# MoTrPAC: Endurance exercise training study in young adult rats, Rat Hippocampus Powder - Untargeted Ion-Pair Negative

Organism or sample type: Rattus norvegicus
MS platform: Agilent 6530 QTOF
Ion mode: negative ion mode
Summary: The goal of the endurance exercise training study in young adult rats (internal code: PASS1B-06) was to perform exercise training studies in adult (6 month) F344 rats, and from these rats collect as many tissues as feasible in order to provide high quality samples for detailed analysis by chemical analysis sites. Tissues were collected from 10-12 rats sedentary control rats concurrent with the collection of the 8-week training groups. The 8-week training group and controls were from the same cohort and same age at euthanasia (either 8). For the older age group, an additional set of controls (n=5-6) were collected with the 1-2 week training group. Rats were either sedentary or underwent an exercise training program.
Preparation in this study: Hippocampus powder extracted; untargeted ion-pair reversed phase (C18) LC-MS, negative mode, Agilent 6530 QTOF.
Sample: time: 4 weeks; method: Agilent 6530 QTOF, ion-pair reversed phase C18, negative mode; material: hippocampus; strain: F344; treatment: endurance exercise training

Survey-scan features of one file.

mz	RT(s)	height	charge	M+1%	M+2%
591.292	903	2.3e3	-	-	-
849.064	903	2.0e3	-	-	-
362.237	903	1.8e3	-	-	-
327.194	903	1.6e3	-	-	-
421.204	903	1.4e3	-	-	-
457.235	903	1.4e3	-	-	-
476.280	903	1.3e3	-	-	-
883.534	903	1.3e3	-	-	-
660.346	903	1.2e3	-	-	-
934.180	903	1.2e3	-	-	-
727.644	903	1.1e3	-	-	-
967.507	903	9.7e2	-	-	-
551.326	903	9.3e2	-	-	-
729.392	903	8.9e2	-	-	-
496.313	904	4.1e3	-	-	-
337.205	904	3.7e3	-	-	-
679.244	904	2.7e3	-	-	-
679.110	904	2.6e3	-	-	-
679.305	904	2.3e3	-	-	-
764.224	904	2.0e3	-	-	-
1019.020	904	1.4e3	-	-	-
666.300	904	1.4e3	-	-	-
401.899	904	1.3e3	-	-	-
753.393	904	1.3e3	-	-	-
542.301	904	1.1e3	-	-	-
312.173	904	1.1e3	-	-	-
502.291	904	1.1e3	-	-	-
441.236	904	1.0e3	-	-	-
788.615	904	9.9e2	-	-	-
728.383	904	9.8e2	-	-	-
657.279	904	9.4e2	-	-	-
568.253	905	3.1e3	1	28	-
594.133	905	2.7e3	1	23	-
764.088	905	2.5e3	-	-	-
656.832	905	2.3e3	-	-	-
849.201	905	1.8e3	-	-	-
852.235	905	1.7e3	-	-	-
565.277	905	1.7e3	-	-	-
493.339	905	1.7e3	-	-	-
671.354	905	1.5e3	-	-	-
934.043	905	1.4e3	-	-	-
307.195	905	1.3e3	-	-	-
297.153	905	1.2e3	-	-	-
1019.155	905	1.1e3	-	-	-
736.056	905	9.6e2	-	-	-
728.646	905	9.1e2	-	-	-
961.499	905	9.0e2	-	-	-
975.497	906	3.7e3	1	68	44
405.260	906	3.5e3	-	-	-
730.621	906	3.0e3	-	-	-
59.015	906	2.9e3	-	-	-
1081.719	906	2.8e3	-	-	-
826.786	906	2.6e3	-	-	-
342.265	906	2.3e3	-	-	-
647.319	906	2.0e3	1	55	-
1166.697	906	1.7e3	-	-	-
822.611	906	1.6e3	1	80	-
495.299	906	1.4e3	-	-	-
708.408	906	1.4e3	-	-	-
1103.999	906	1.3e3	-	-	-
568.311	906	1.3e3	-	-	-
673.365	906	1.2e3	-	-	-
1188.977	906	1.1e3	-	-	-
996.742	907	2.8e3	-	-	-
741.809	907	2.8e3	-	-	-
470.263	907	2.1e3	-	-	-
681.301	907	1.7e3	-	-	-
486.876	907	1.2e3	-	-	-
790.586	907	1.1e3	-	-	-
694.393	907	1.1e3	-	-	-
606.279	909	1.9e3	-	-	-
709.365	912	1.3e3	-	-	-
911.764	913	2.5e3	-	-	-
741.809	913	2.5e3	-	-	-
743.410	913	2.0e3	1	61	-
571.854	913	1.8e3	-	-	-
425.259	913	1.8e3	-	-	-
779.412	913	1.6e3	-	-	-
729.395	913	1.5e3	-	-	-
737.397	913	1.5e3	-	-	-
390.312	913	1.3e3	-	-	-
312.174	913	1.3e3	-	-	-
730.318	913	1.2e3	-	-	-
706.391	913	9.4e2	-	-	-
734.425	913	9.1e2	-	-	-
563.272	914	3.9e3	-	-	-
570.328	914	2.1e3	-	-	-
1166.693	914	2.1e3	-	-	-
886.212	914	1.9e3	1	28	-
971.190	914	1.8e3	-	-	-
611.272	914	1.5e3	-	-	-
946.350	914	1.4e3	-	-	-
607.337	914	1.4e3	-	-	-
713.353	914	1.4e3	-	-	-
486.876	914	1.3e3	-	-	-
231.943	914	1.2e3	-	-	-
493.340	914	1.2e3	-	-	-
297.153	914	1.1e3	-	-	-
626.347	914	9.7e2	-	-	-
526.295	915	4.0e3	-	-	-
